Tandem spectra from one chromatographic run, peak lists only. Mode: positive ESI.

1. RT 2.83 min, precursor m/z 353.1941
strong (>30%): 353.1941
medium (5-30%): 78.0603 78.0645 81.0700 121.1012 133.1013 137.0963 184.8810 295.9729 312.2195 312.2532 312.2961 343.0296

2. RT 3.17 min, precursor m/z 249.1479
strong (>30%): 249.1465
medium (5-30%): 59.0827 85.0652 99.0442 109.0649 121.0652 131.0858 143.0867 145.1008 149.0959 161.0963 171.1164 173.0966 189.0916 189.1269 191.1063 231.1371

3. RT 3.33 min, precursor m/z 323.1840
strong (>30%): 323.1832
medium (5-30%): 85.0646 95.0857 99.0441 109.0649 123.0808 131.0858 135.0810 161.0963 165.0918 177.0916 305.1759
weak (<5%): 60.9472 91.8912 181.0872

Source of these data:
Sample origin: Homo sapiens
MS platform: Q Exactive
Material: skin swab
Data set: Pharm vs Control Skin study
Accession: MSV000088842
